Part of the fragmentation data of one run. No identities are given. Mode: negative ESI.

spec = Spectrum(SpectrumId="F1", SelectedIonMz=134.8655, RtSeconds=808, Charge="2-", mzs=[92.0254, 108.0204, 134.8655], intensities=[2.07, 0.71, 100.00])

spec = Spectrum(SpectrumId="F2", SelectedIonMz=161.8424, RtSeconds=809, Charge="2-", mzs=[161.8425, 162.0423, 162.8389], intensities=[100.00, 1.46, 5.49])

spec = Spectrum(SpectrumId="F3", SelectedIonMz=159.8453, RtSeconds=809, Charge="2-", mzs=[159.8454, 160.8423], intensities=[100.00, 6.81])

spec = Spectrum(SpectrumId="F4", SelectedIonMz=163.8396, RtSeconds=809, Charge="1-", mzs=[163.8398], intensities=[100.00])

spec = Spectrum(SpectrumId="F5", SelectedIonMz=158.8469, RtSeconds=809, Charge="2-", mzs=[97.0659, 158.8469], intensities=[2.12, 100.00])

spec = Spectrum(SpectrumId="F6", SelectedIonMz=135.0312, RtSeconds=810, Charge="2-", mzs=[92.0254, 135.0314], intensities=[19.12, 100.00])

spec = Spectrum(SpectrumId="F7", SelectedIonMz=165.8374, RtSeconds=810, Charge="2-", mzs=[79.9571, 165.8374], intensities=[1.10, 100.00])

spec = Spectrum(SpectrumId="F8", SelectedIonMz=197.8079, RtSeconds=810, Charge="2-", mzs=[72.9428, 160.8422, 162.8393, 197.8082], intensities=[10.74, 43.55, 100.00, 69.58])

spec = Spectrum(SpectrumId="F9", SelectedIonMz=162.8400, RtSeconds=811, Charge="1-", mzs=[162.8392], intensities=[100.00])

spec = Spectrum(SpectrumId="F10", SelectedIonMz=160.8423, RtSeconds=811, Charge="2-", mzs=[160.8423], intensities=[100.00])

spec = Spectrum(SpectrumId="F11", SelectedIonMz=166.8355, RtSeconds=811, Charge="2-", mzs=[148.9734, 166.8356], intensities=[1.62, 100.00])

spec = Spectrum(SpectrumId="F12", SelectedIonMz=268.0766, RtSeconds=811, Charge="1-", mzs=[135.0314, 136.0286, 136.0347, 268.0773], intensities=[100.00, 24.98, 93.99, 49.27])

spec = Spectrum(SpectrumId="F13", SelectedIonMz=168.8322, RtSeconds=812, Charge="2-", mzs=[168.8326, 169.0871], intensities=[100.00, 0.99])

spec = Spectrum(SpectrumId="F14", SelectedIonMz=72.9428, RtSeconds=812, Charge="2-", mzs=[59.0660, 60.0004, 61.1598, 61.2526, 65.2816, 69.7332, 70.4761, 72.9428, 87.0533], intensities=[66.63, 59.80, 60.76, 79.51, 74.13, 62.99, 68.93, 100.00, 61.21])

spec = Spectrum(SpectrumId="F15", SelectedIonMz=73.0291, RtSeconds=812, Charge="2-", mzs=[50.8495, 60.4079, 67.3022, 67.3853, 73.0292], intensities=[1.05, 1.28, 1.08, 1.27, 100.00])

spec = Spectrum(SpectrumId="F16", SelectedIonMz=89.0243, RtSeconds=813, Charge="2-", mzs=[71.0134, 87.0085, 89.0243], intensities=[2.80, 2.45, 100.00])

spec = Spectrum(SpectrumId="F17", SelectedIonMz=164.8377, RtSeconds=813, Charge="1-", mzs=[164.8371], intensities=[100.00])

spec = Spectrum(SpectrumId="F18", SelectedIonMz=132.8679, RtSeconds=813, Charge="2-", mzs=[132.8680], intensities=[100.00])

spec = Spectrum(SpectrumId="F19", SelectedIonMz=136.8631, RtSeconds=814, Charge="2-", mzs=[93.0345, 136.8629], intensities=[0.87, 100.00])

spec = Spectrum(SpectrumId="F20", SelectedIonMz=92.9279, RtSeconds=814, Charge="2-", mzs=[53.8156, 55.3840, 57.7484, 58.9791, 59.8636, 60.3440, 71.6323, 75.1733, 80.2988, 86.4937, 92.9280, 99.0142, 101.5190, 105.2660, 110.0001], intensities=[0.61, 0.52, 0.53, 0.53, 0.54, 0.60, 0.58, 0.55, 0.56, 0.73, 100.00, 0.63, 0.66, 0.55, 0.58])

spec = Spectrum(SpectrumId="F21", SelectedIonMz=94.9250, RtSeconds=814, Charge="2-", mzs=[76.9697, 79.9571, 94.9251], intensities=[2.02, 75.81, 100.00])

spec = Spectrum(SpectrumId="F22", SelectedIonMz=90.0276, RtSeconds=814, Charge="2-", mzs=[60.6132, 65.8543, 66.1168, 71.7683, 72.7276, 76.7490, 80.3842, 81.2580, 84.7961, 85.3723, 90.0277, 91.6332, 97.1190, 101.3745, 101.6769], intensities=[0.79, 0.86, 0.87, 0.82, 0.82, 0.93, 0.83, 0.83, 0.78, 1.04, 100.00, 1.57, 0.80, 0.92, 1.08])

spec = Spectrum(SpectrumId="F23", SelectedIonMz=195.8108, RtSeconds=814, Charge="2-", mzs=[70.9457, 72.9428, 87.9725, 89.9696, 154.0626, 158.8470, 160.8423, 195.8112], intensities=[12.79, 11.18, 2.73, 2.40, 2.09, 2.25, 100.00, 55.37])

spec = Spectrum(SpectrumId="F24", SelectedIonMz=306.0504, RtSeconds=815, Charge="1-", mzs=[135.0314, 136.0285, 136.0348, 208.8441, 262.2001, 268.0773, 270.0819, 299.8362], intensities=[36.67, 9.09, 34.16, 2.28, 2.34, 100.00, 3.29, 2.38])

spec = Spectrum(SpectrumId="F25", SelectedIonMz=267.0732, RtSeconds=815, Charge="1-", mzs=[135.0314, 267.0735], intensities=[100.00, 25.73])

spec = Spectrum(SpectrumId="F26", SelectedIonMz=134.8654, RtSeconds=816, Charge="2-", mzs=[92.0254, 108.0205, 126.0311, 134.8655], intensities=[2.09, 0.73, 0.63, 100.00])

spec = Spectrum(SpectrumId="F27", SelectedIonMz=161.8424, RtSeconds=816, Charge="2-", mzs=[161.8425, 162.0424, 162.8391], intensities=[100.00, 0.74, 7.77])

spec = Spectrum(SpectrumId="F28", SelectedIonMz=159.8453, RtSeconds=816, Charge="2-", mzs=[159.8453, 160.8423], intensities=[100.00, 8.00])

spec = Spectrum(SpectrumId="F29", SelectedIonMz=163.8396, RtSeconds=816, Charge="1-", mzs=[163.8398], intensities=[100.00])

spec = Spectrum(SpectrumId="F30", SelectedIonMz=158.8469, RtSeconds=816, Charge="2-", mzs=[97.0659, 115.0765, 158.8469], intensities=[1.02, 0.91, 100.00])

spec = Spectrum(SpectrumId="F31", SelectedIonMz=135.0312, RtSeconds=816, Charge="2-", mzs=[92.0254, 108.0204, 135.0314], intensities=[20.01, 4.86, 100.00])

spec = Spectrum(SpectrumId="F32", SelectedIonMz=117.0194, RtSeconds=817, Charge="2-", mzs=[73.0292, 99.0088, 117.0194], intensities=[100.00, 10.27, 27.25])

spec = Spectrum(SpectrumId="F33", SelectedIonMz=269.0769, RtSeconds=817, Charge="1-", mzs=[135.0314, 136.0285, 136.0347, 137.0314, 137.0360, 269.0785], intensities=[100.00, 8.01, 31.98, 3.12, 14.73, 40.09])

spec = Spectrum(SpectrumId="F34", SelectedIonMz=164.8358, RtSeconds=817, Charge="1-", mzs=[164.8371], intensities=[100.00])

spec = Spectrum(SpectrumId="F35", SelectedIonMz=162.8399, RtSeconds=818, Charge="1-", mzs=[162.8392], intensities=[100.00])

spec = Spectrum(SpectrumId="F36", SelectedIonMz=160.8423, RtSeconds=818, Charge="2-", mzs=[160.8423], intensities=[100.00])

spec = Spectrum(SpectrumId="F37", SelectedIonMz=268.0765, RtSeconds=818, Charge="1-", mzs=[135.0314, 136.0286, 136.0347, 268.0773], intensities=[100.00, 24.72, 96.53, 45.58])

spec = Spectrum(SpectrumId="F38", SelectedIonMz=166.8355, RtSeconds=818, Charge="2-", mzs=[148.9735, 166.8356], intensities=[0.87, 100.00])

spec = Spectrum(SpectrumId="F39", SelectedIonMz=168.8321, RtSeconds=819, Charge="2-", mzs=[168.8326, 169.0868], intensities=[100.00, 0.70])

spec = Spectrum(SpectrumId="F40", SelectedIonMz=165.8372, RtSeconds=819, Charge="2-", mzs=[165.8372, 166.0183, 166.8356], intensities=[100.00, 3.20, 2.52])

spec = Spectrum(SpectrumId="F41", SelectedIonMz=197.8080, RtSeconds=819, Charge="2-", mzs=[70.9456, 72.9428, 160.8423, 162.8393, 197.8082], intensities=[2.27, 8.75, 36.60, 100.00, 69.58])

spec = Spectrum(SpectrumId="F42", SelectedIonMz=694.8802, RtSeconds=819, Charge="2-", mzs=[100.0406, 101.0245, 113.0246, 119.0351, 126.0561, 138.0565, 142.0512, 143.0351, 170.0463, 202.0723, 290.0887, 317.2570, 522.4233, 536.5035, 591.2736, 593.8057, 1079.2008, 1354.7786], intensities=[12.32, 26.39, 26.00, 9.37, 11.92, 6.17, 22.01, 6.15, 7.45, 10.19, 100.00, 6.39, 6.13, 7.26, 6.60, 6.24, 6.98, 12.26])

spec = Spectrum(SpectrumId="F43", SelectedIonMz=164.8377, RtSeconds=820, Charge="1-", mzs=[164.8372], intensities=[100.00])

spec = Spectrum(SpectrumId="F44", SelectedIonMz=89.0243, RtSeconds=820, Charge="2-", mzs=[71.0134, 87.0087, 89.0243], intensities=[2.57, 2.00, 100.00])

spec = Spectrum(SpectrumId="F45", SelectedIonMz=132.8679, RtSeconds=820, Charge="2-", mzs=[132.8680], intensities=[100.00])

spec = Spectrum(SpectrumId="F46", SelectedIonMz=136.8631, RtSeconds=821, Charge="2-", mzs=[59.8638, 93.0345, 136.8629], intensities=[0.59, 0.84, 100.00])

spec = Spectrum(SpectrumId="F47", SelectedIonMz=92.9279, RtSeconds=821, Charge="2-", mzs=[52.5961, 56.6856, 62.6714, 70.3660, 83.8506, 86.6905, 87.1469, 87.6877, 92.9280, 106.5124, 114.0712], intensities=[0.68, 0.77, 0.68, 0.79, 0.66, 0.74, 0.87, 0.66, 100.00, 0.66, 0.71])

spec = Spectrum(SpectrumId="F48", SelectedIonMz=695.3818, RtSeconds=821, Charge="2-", mzs=[100.0404, 101.0244, 112.0405, 113.0245, 119.0350, 126.0563, 138.0563, 142.0512, 143.0351, 154.0515, 179.0567, 202.0724, 262.0930, 290.0883, 291.0923, 537.5065, 1354.7737, 1355.7797], intensities=[28.47, 27.78, 16.05, 23.60, 21.74, 8.81, 6.68, 18.10, 7.59, 7.32, 6.02, 6.25, 7.68, 100.00, 17.47, 6.58, 8.92, 8.05])

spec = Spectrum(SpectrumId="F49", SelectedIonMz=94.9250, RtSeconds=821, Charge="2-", mzs=[50.2798, 51.6446, 53.2689, 54.1972, 65.1502, 69.8587, 76.9698, 79.9571, 91.6307, 91.6332, 94.9250, 96.6282, 96.7289, 99.2662, 104.9442, 105.6389, 106.0670, 112.6937], intensities=[1.06, 1.07, 1.12, 1.01, 1.19, 1.06, 2.78, 34.88, 1.11, 4.25, 100.00, 1.28, 1.26, 1.12, 1.11, 1.30, 1.14, 1.12])

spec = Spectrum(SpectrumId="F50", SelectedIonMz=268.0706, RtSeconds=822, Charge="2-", mzs=[135.0314, 136.0286, 136.0347], intensities=[100.00, 25.00, 93.16])

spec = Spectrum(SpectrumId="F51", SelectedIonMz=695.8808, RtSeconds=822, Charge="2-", mzs=[100.0405, 101.0245, 109.0295, 113.0248, 119.0355, 126.0563, 142.0513, 174.4457, 202.0723, 233.1463, 290.0884, 291.0923, 429.1793, 485.2779, 536.5059, 840.9363, 876.7292, 1046.8472], intensities=[9.67, 22.80, 5.63, 15.00, 5.06, 7.70, 5.60, 4.62, 5.69, 4.69, 100.00, 6.27, 4.55, 5.65, 7.41, 6.60, 5.55, 5.90])

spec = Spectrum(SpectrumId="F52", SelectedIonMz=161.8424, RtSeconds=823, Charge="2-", mzs=[161.8425, 162.0422, 162.8390], intensities=[100.00, 0.75, 5.47])

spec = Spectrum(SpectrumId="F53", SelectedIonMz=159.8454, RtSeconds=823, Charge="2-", mzs=[159.8454, 160.8423], intensities=[100.00, 8.07])

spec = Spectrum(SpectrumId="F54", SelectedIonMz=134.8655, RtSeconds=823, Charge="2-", mzs=[134.8655, 135.0314], intensities=[100.00, 1.88])

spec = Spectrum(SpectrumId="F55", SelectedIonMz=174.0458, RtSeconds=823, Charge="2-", mzs=[50.7065, 52.7212, 52.9975, 54.6225, 55.2924, 58.5984, 58.9317, 60.3564, 65.7369, 72.8487, 75.6936, 90.9717, 91.8465, 92.5687, 94.5962, 106.2408, 111.6344, 114.3027], intensities=[70.26, 59.13, 63.23, 74.17, 66.99, 59.52, 63.96, 63.13, 62.21, 68.12, 64.36, 100.00, 77.78, 72.56, 65.97, 86.62, 83.89, 75.20])

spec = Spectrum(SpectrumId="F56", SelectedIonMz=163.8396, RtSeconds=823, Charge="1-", mzs=[163.8398], intensities=[100.00])

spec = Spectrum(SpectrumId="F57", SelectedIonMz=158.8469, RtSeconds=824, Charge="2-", mzs=[97.0659, 158.8469], intensities=[0.80, 100.00])

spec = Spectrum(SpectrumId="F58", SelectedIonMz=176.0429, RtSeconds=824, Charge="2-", mzs=[52.9832, 59.0240, 59.8585, 66.1330, 68.6479, 76.9815, 102.1201, 106.3357, 111.8112, 114.0237, 124.8567, 128.2647, 134.4973, 139.7499, 141.9868, 155.3008, 158.1558, 168.0791], intensities=[81.93, 71.34, 72.36, 77.98, 83.35, 77.64, 87.45, 98.44, 79.49, 86.67, 85.94, 96.14, 87.74, 84.57, 88.09, 100.00, 90.67, 89.21])

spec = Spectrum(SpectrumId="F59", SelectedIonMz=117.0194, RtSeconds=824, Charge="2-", mzs=[73.0292, 99.0088, 117.0195], intensities=[100.00, 9.47, 30.32])

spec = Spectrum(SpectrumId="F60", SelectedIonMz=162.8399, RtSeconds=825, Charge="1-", mzs=[162.8392], intensities=[100.00])

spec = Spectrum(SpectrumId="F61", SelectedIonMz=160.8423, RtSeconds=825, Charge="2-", mzs=[160.8423], intensities=[100.00])

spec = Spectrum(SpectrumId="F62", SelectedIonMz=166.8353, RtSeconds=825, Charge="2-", mzs=[148.9734, 166.8356, 173.1261], intensities=[1.04, 100.00, 0.62])

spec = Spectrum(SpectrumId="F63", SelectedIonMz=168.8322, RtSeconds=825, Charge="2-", mzs=[91.6335, 168.8325], intensities=[0.63, 100.00])

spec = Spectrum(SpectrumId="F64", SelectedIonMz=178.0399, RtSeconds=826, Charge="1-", mzs=[63.0733, 63.9761, 84.0533, 88.9866, 94.0917, 106.0053, 113.1137, 136.0152, 178.0373], intensities=[15.16, 14.09, 15.99, 15.70, 15.66, 18.86, 15.75, 18.49, 100.00])

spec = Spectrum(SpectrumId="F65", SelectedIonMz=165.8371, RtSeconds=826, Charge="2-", mzs=[138.0562, 165.8373], intensities=[0.79, 100.00])

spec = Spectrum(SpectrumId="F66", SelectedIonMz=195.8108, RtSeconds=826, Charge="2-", mzs=[70.9457, 72.9427, 158.8468, 160.8423, 195.8112], intensities=[4.29, 3.66, 2.22, 100.00, 51.32])

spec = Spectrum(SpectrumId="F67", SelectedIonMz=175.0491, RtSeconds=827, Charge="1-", mzs=[51.0707, 95.0542, 105.0218, 107.8973, 109.8810, 142.1456], intensities=[84.68, 92.71, 100.00, 98.78, 95.45, 92.85])

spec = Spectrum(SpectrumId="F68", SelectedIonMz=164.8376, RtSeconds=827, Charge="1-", mzs=[164.8368], intensities=[100.00])

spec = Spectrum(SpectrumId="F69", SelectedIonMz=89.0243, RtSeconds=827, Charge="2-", mzs=[71.0135, 87.0087, 89.0243], intensities=[2.91, 1.50, 100.00])

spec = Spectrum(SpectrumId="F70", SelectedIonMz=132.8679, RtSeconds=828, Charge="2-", mzs=[132.8680], intensities=[100.00])

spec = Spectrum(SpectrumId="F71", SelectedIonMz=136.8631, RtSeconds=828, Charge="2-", mzs=[93.0346, 136.8629], intensities=[0.91, 100.00])

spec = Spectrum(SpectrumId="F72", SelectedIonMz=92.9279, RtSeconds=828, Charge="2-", mzs=[51.3353, 52.9458, 57.4642, 63.3201, 63.3481, 66.1435, 69.1815, 74.2621, 74.6386, 75.0147, 81.9361, 81.9736, 89.8906, 92.9280], intensities=[0.71, 0.55, 0.64, 0.66, 0.70, 0.71, 0.70, 0.79, 0.61, 0.67, 0.64, 0.65, 0.63, 100.00])

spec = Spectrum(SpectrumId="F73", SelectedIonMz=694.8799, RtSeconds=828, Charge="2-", mzs=[100.0405, 101.0245, 112.0403, 142.0512, 210.6922, 236.7449, 252.1683, 290.0883, 296.6788, 299.4370, 334.8949, 354.9291, 435.1776, 473.9349, 750.9688, 871.4720, 1104.2604, 1146.8663], intensities=[10.03, 21.06, 13.15, 12.57, 10.28, 9.53, 9.43, 100.00, 9.89, 10.80, 11.38, 9.92, 14.64, 10.96, 9.70, 11.76, 10.91, 10.83])

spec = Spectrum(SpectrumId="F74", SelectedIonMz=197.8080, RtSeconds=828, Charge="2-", mzs=[59.0134, 72.9428, 160.8423, 162.8394, 197.8083], intensities=[3.24, 4.69, 36.94, 100.00, 70.80])

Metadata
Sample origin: Mus musculus
Acquired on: Thermo Exactive Plus Orbitrap
Time: 9 h
Treatment: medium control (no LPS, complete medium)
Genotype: wild type
Method: HILIC, negative mode
Material: bone marrow-derived macrophages
This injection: chromatography: HILIC; XBridge BEH Amide (150 x 2.1mm, 2.5um)
Title: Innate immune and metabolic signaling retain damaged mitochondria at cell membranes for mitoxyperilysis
